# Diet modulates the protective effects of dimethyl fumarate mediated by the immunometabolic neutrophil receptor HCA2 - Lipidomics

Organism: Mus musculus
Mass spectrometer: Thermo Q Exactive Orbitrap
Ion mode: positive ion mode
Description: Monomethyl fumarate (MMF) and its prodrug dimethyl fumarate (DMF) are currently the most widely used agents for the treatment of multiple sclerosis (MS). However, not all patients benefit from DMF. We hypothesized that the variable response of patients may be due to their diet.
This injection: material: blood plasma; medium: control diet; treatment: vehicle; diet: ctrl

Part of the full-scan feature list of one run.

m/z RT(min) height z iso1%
1167.5880 16.79 2.1e5 1 83
1415.4976 16.79 1.8e5 - -
934.6482 16.79 1.8e5 1 60
982.6049 16.79 1.7e5 - -
828.6823 16.83 4.3e6 1 55
844.6773 16.83 1.4e6 1 58
850.6630 16.83 9.9e5 1 54
998.7559 16.83 6.6e5 1 52
1259.6216 16.83 1.6e5 - -
918.7245 16.86 3.8e6 - -
933.6931 16.86 6.3e5 1 65
954.7862 16.86 4.4e5 - -
920.7311 16.86 2.5e5 - -
953.7924 16.86 2.2e5 - -
1313.5922 16.86 1.9e5 1 77
794.6867 16.89 6.7e6 1 55
632.6335 16.89 3.3e6 1 42
1649.3709 16.89 8.5e5 1 111
902.6636 16.89 4.6e5 - -
1646.3690 16.89 2.4e5 1 127
1730.4098 16.89 2.3e5 1 56
812.6980 16.91 5.5e6 1 51
786.6372 16.91 1.3e6 1 49
614.6229 16.91 4.2e5 1 49
939.7040 16.91 3.8e5 1 63
808.6200 16.91 3.2e5 1 43
645.6195 16.91 3.0e5 - -
1038.6405 16.91 2.5e5 1 51
934.7477 16.91 2.0e5 - -
830.6004 16.91 1.8e5 1 57
892.6392 16.91 1.5e5 - -
865.6883 16.95 7.1e5 1 61
880.7117 16.95 4.6e5 1 53
753.5789 16.95 3.4e5 1 55
1190.8232 16.95 1.7e5 1 80
670.6110 16.97 1.9e6 1 46
650.6447 16.97 9.2e5 1 42
630.6185 16.97 7.4e5 1 50
648.6294 16.97 3.8e5 1 50
916.6759 16.97 2.8e5 - -
905.2864 16.97 1.6e5 - -
903.2848 16.97 1.6e5 - -
950.7578 16.97 1.5e5 1 59
904.2865 16.97 1.5e5 - -
672.6264 17.00 1.3e6 1 47
861.6575 17.00 1.7e5 1 56
894.6947 17.03 2.6e6 1 59
1000.7757 17.08 8.5e5 1 74
646.6124 17.15 1.4e6 1 42
891.7052 17.15 1.3e6 1 59
624.6302 17.15 8.7e5 1 45
684.6281 17.15 7.3e5 1 43
1055.3007 17.15 4.5e5 1 97
1054.3001 17.15 4.1e5 - -
812.6555 17.15 2.6e5 1 34
606.6197 17.15 2.2e5 1 42
887.7543 17.15 1.9e5 - -
852.7178 17.15 1.9e5 - -
662.6462 17.15 1.6e5 1 49
644.6355 17.19 2.9e5 1 46
701.5485 17.22 1.8e5 1 54
915.7064 17.24 3.6e6 1 65
910.7514 17.24 2.3e6 1 58
785.5861 17.24 7.5e5 - -
931.6798 17.24 3.8e5 1 59
952.7736 17.24 2.8e5 1 55
960.6658 17.24 1.9e5 1 51
870.6959 17.27 4.2e6 1 54
747.6298 17.27 3.1e6 1 53
769.6115 17.27 3.0e6 1 54
818.7193 17.27 7.9e5 1 27
477.3367 17.27 6.2e5 1 33
485.3994 17.27 4.8e5 1 34
764.6562 17.27 3.1e5 1 55
613.4835 17.27 2.1e5 1 40
806.6777 17.27 2.0e5 1 54
805.6826 17.27 1.6e5 - -
733.6141 17.30 4.0e5 1 50
976.7750 17.30 4.0e5 1 69
892.6765 17.30 3.9e5 1 55
1008.7402 17.30 3.0e5 1 65
751.6237 17.30 2.6e5 1 57
773.6033 17.30 2.2e5 1 58
836.6992 17.30 1.8e5 - -
1003.7884 17.30 1.7e5 1 58
690.6376 17.33 3.0e6 1 45
668.6555 17.33 2.5e6 1 47
986.7584 17.33 4.8e5 1 79
650.6452 17.33 3.9e5 1 45
1326.2607 17.33 3.1e5 1 82
1405.2330 17.33 3.0e5 1 103
1030.7229 17.33 2.1e5 1 61
840.7052 17.33 1.7e5 - -
618.6188 17.36 5.9e6 1 46
636.6295 17.36 2.8e6 1 46
1294.2343 17.36 7.7e5 1 88
600.6082 17.36 6.6e5 1 44
674.5851 17.36 3.6e5 1 45
930.7202 17.36 3.3e5 1 58
935.6727 17.36 2.8e5 - -
1012.7736 17.36 2.2e5 1 77
867.7051 17.39 4.4e5 1 60
939.7645 17.39 2.7e5 1 50
705.5801 17.39 2.6e5 1 40
889.6907 17.42 4.0e5 1 58
965.7223 17.42 2.2e5 1 72
884.7377 17.42 1.9e5 1 52
599.5041 17.44 3.2e5 1 41
933.6960 17.44 2.2e5 1 62
960.7672 17.44 1.8e5 1 72
863.6729 17.44 1.7e5 1 73
920.6924 17.44 1.6e5 1 33
832.6780 17.44 1.5e5 1 48
829.7174 17.47 5.6e6 1 52
912.7672 17.47 1.6e6 1 56
851.6995 17.47 1.1e6 1 53
791.6169 17.47 4.0e5 1 59
786.6637 17.47 3.6e5 1 76
954.7901 17.47 1.8e5 1 71
808.7043 17.49 2.1e5 1 42
848.6964 17.52 6.9e5 1 49
826.7145 17.52 1.5e5 1 84
938.7241 17.55 1.6e5 - -
867.6494 17.55 1.5e5 1 61
1176.8589 17.57 4.4e5 1 82
1006.7209 17.57 2.2e5 1 70
1013.7188 17.57 2.1e5 1 75
858.6926 17.57 1.8e5 1 70
1016.8039 17.57 1.7e5 1 62
860.7360 17.57 1.7e5 1 61
943.6798 17.57 1.7e5 1 66
893.7214 17.61 5.3e6 1 61
919.7365 17.61 5.1e6 1 63
853.7291 17.61 2.1e6 1 62
879.7446 17.61 2.0e6 1 60
888.7669 17.61 1.4e6 1 60
634.6501 17.61 1.2e6 1 42
915.7859 17.61 8.8e5 - -
647.5590 17.61 5.6e5 1 44
962.7569 17.61 5.4e5 1 59
909.6923 17.61 4.2e5 1 57
935.7099 17.61 3.8e5 1 68
984.7390 17.61 3.1e5 1 74
597.4882 17.61 2.9e5 1 41
930.7878 17.61 2.7e5 1 43
1010.7542 17.61 2.6e5 1 64
956.8044 17.61 2.2e5 1 56
282.2790 17.61 1.9e5 - -
842.6984 17.61 1.9e5 - -
740.5233 17.61 1.8e5 1 51
814.6694 17.61 1.8e5 - -
993.6961 17.61 1.7e5 1 80
689.5695 17.61 1.6e5 1 40
979.7850 17.61 1.5e5 1 54
994.3315 17.64 5.0e6 1 95
856.7155 17.64 1.1e6 - -
656.6320 17.64 6.0e5 1 43
904.7165 17.64 4.3e5 1 68
988.7768 17.64 4.1e5 1 57
1032.7366 17.64 1.8e5 1 77
673.5747 17.64 1.5e5 - -
932.7362 17.64 1.5e5 1 57
1005.8017 17.64 1.5e5 1 54
937.6888 17.67 1.5e5 - -
1014.7893 17.67 1.5e5 1 72
906.7211 17.69 5.9e5 1 59
911.6722 17.69 4.7e5 1 64
627.5345 17.69 2.6e5 1 43
836.6476 17.69 2.0e5 - -
908.7908 17.69 1.6e5 1 62
628.3750 17.72 7.0e5 1 45
965.8085 17.72 3.1e5 1 60
960.7863 17.72 1.7e5 1 64
945.7498 17.72 1.5e5 1 61
660.6275 17.75 1.3e6 1 48
638.6454 17.75 8.9e5 1 42
608.6347 17.75 7.1e5 1 43
1129.3190 17.75 4.8e5 1 87
788.6540 17.75 4.6e5 1 51
630.6169 17.75 4.2e5 1 37
605.5488 17.75 4.1e5 1 39
1128.3183 17.75 4.0e5 - -
823.6417 17.75 3.7e5 1 60
698.6438 17.75 2.6e5 1 53
631.5644 17.75 1.9e5 1 48
620.6347 17.79 1.9e5 1 44
1028.8068 17.79 1.6e5 1 78
804.6842 17.87 5.1e5 1 58
985.6682 17.87 1.6e5 - -
1152.8591 17.87 1.5e5 1 72
893.6633 17.89 4.4e5 1 54
704.6525 17.89 2.8e5 1 49
852.6815 17.89 2.7e5 - -
885.7144 17.89 2.1e5 1 23
861.6577 17.89 1.8e5 1 43
830.6988 17.92 1.8e6 1 53
964.7403 17.92 1.2e6 1 65
969.6946 17.92 9.6e5 1 69
888.7077 17.92 5.4e5 1 58
682.6699 17.92 2.6e5 1 55
683.5946 17.92 2.2e5 1 42
884.7089 17.92 2.1e5 - -
839.6692 17.92 2.0e5 1 35
650.6439 17.94 8.2e6 1 47
1322.2630 17.94 3.7e6 1 92
614.6227 17.94 1.8e6 1 48
1014.7517 17.94 8.2e5 1 71
688.5993 17.94 7.3e5 1 50
1019.7090 17.94 7.2e5 1 65
709.6931 17.94 2.8e5 1 44
740.6132 17.94 2.8e5 1 39
602.6225 17.94 2.4e5 1 42
264.2680 17.94 2.0e5 - -
708.6973 17.94 1.7e5 - -
944.5761 17.94 1.7e5 1 60
938.7254 17.94 1.6e5 - -
1385.2058 17.97 2.3e5 1 107
895.7348 18.01 2.8e6 1 59
921.7507 18.01 1.9e6 1 59
880.7145 18.01 1.4e6 1 57
735.5685 18.01 8.3e5 1 56
958.7485 18.01 5.0e5 1 75
599.5030 18.01 4.4e5 - -
963.7050 18.01 4.3e5 - -
887.6754 18.01 3.4e5 1 54
843.6472 18.01 2.6e5 - -
967.7362 18.01 2.0e5 - -
1006.7818 18.01 1.9e5 1 75
902.6953 18.01 1.6e5 1 63
912.7133 18.01 1.5e5 - -
812.6532 18.03 3.9e5 1 55
601.5185 18.03 3.6e5 - -
954.7875 18.03 3.0e5 1 57
862.7087 18.03 2.6e5 1 52
613.4823 18.03 2.4e5 1 45
928.7703 18.03 1.9e5 1 48
816.6038 18.03 1.5e5 - -
917.7204 18.07 3.5e6 1 59
891.7042 18.07 2.8e6 1 62
912.7651 18.07 2.5e6 1 58
846.6941 18.07 1.0e6 1 51
817.6083 18.07 7.1e5 1 53
699.5952 18.07 6.9e5 1 45
657.5789 18.07 6.3e5 1 43
843.7323 18.07 5.8e5 1 50
832.7055 18.07 3.7e5 1 36
933.6942 18.07 3.2e5 1 66
794.6360 18.07 1.8e5 - -
978.7911 18.07 1.7e5 1 75
886.7497 18.09 1.9e6 1 58
837.6558 18.09 8.2e5 1 58
721.5773 18.09 6.6e5 1 50
907.6788 18.09 2.8e5 1 60
814.6634 18.09 2.5e5 - -
711.5682 18.12 1.6e6 1 50
1128.8561 18.12 3.9e5 1 72
671.5754 18.12 1.5e5 - -
863.6720 18.15 2.2e5 - -
1068.3483 18.21 2.4e6 1 104
872.7089 18.21 1.3e6 1 55
932.7347 18.21 3.1e5 1 62
937.6894 18.21 2.2e5 1 62
1034.7500 18.21 1.5e5 - -
961.6666 18.23 1.7e6 1 75
864.7066 18.23 1.1e6 1 64
1014.7871 18.23 8.1e5 1 73
857.7172 18.23 6.8e5 - -
1036.7681 18.23 4.4e5 1 65
982.7588 18.23 4.2e5 - -
575.5026 18.23 4.2e5 1 44
936.7639 18.23 4.0e5 1 53
1058.7509 18.23 3.2e5 1 58
962.7782 18.23 2.8e5 - -
956.8016 18.23 2.4e5 - -
930.7852 18.23 2.4e5 - -
1031.8192 18.23 2.0e5 - -
981.7645 18.23 1.8e5 - -
1032.7718 18.23 1.5e5 1 68
990.7525 18.27 4.6e6 1 73
995.7086 18.27 3.8e6 1 71
1040.7669 18.27 1.8e6 1 76
1045.7240 18.27 1.5e6 1 81
914.7224 18.27 1.2e6 1 67
869.6621 18.27 9.5e5 1 60
919.6783 18.27 9.4e5 1 71
1011.6824 18.27 6.5e5 1 79
1202.3330 18.27 5.3e5 1 115
819.6472 18.27 4.3e5 - -
935.6537 18.27 1.8e5 1 68
911.7083 18.27 1.5e5 - -
984.7648 18.27 1.5e5 1 57
674.6410 18.31 1.9e6 1 46
622.6485 18.31 7.5e5 1 47
934.7480 18.31 6.7e5 1 65
939.7032 18.31 6.1e5 - -
814.6914 18.31 5.8e5 - -
644.6301 18.31 3.1e5 1 36
1154.8714 18.31 1.8e5 1 64
652.6591 18.34 1.5e6 1 46
890.7775 18.34 1.0e6 1 51
788.6752 18.34 5.5e5 1 50
846.7291 18.34 5.2e5 1 61
862.7477 18.34 5.0e5 1 55
867.7030 18.34 4.4e5 1 73
767.6145 18.34 4.4e5 1 51
793.6306 18.34 4.3e5 1 57
762.6598 18.34 4.2e5 1 60
882.7625 18.34 3.9e5 - -
634.6483 18.34 3.1e5 - -
864.7629 18.34 3.1e5 1 65
1740.3143 18.34 2.7e5 1 133
906.7194 18.34 2.3e5 - -
1469.2648 18.34 2.2e5 - -
833.5825 18.39 3.7e6 1 56
1612.2304 18.39 2.6e6 1 130
854.6753 18.39 1.8e6 1 56
869.7198 18.39 1.1e6 1 57
855.7424 18.39 1.1e6 1 47
777.6173 18.39 8.5e5 1 53
840.6819 18.39 8.2e5 1 71
713.5488 18.39 7.8e5 1 68
853.6804 18.39 6.6e5 - -
645.4868 18.39 4.9e5 1 46
1104.8558 18.39 4.8e5 1 89
829.7262 18.39 4.3e5 1 60
671.5026 18.39 4.2e5 1 34
659.5026 18.39 4.0e5 1 47
535.3771 18.39 3.6e5 1 42
603.4398 18.39 3.5e5 1 48
763.6020 18.39 3.2e5 1 50
699.5336 18.39 2.8e5 1 54
577.4241 18.39 2.6e5 - -
599.5537 18.39 2.5e5 - -
739.5654 18.39 2.2e5 - -
467.3147 18.39 2.0e5 - -
740.5681 18.39 1.9e5 - -
545.5069 18.39 1.6e5 - -
938.7248 18.39 1.6e5 - -
591.4395 18.39 1.5e5 - -
941.8031 18.42 3.7e5 1 62
634.8755 18.42 1.7e5 - -
718.6673 18.42 1.7e5 - -
696.6851 18.42 1.5e5 - -
929.7403 18.42 1.5e5 - -
967.8154 18.45 5.8e5 1 66
1482.2664 18.45 2.2e5 - -
1170.8526 18.45 1.9e5 1 61
686.6410 18.48 2.4e6 1 43
646.6485 18.48 1.3e6 1 51
664.6591 18.48 6.5e5 1 47
1034.7524 18.48 4.2e5 1 54
1717.3128 18.48 3.0e5 - -
282.2782 18.48 2.4e5 - -
1007.8173 18.48 2.2e5 - -
898.7238 18.48 1.7e5 - -
1033.8296 18.48 1.5e5 1 69
990.7894 18.52 8.6e5 1 72
908.7338 18.52 6.9e5 1 53
1767.3311 18.52 5.7e5 - -
1012.7662 18.52 4.5e5 1 87
913.6899 18.52 4.0e5 1 60
1636.3687 18.52 2.9e5 - -
1038.7821 18.52 2.6e5 1 72
740.5207 18.52 2.5e5 - -
367.3351 18.52 2.4e5 - -
1102.7357 18.52 2.3e5 - -
737.5822 18.52 2.1e5 1 54
628.6382 18.52 1.8e5 - -
1060.7629 18.52 1.8e5 1 82
987.6814 18.55 5.6e6 1 70
840.7063 18.55 2.5e6 1 52
1008.7740 18.55 1.4e6 1 65
687.5675 18.55 1.1e6 1 44
881.7580 18.55 6.8e5 - -
1920.4267 18.55 6.4e5 1 173
1130.8703 18.55 5.4e5 1 62
647.5022 18.55 5.1e5 1 45
1870.4099 18.55 4.4e5 1 153
622.4899 18.55 3.0e5 - -
822.7287 18.55 2.7e5 1 64
709.5521 18.55 2.5e5 - -
933.6941 18.55 2.1e5 1 77
1175.6663 18.55 2.0e5 1 86
1971.4339 18.55 1.9e5 - -
947.7633 18.55 1.7e5 1 72
669.4871 18.55 1.5e5 - -
848.7396 18.55 1.5e5 - -
1016.7674 18.59 7.4e6 1 72
1021.7235 18.59 4.8e6 1 76
1037.6983 18.59 7.3e5 1 60
1058.7897 18.59 2.1e5 1 74
890.7224 18.61 3.0e6 1 60
895.6776 18.61 2.2e6 1 60
1042.7832 18.61 8.7e5 1 81
910.7473 18.61 8.3e5 - -
915.7024 18.61 6.7e5 - -
1047.7386 18.61 5.3e5 1 87
892.7892 18.61 4.1e5 1 62
911.6531 18.61 2.4e5 1 69
988.8220 18.61 1.9e5 - -
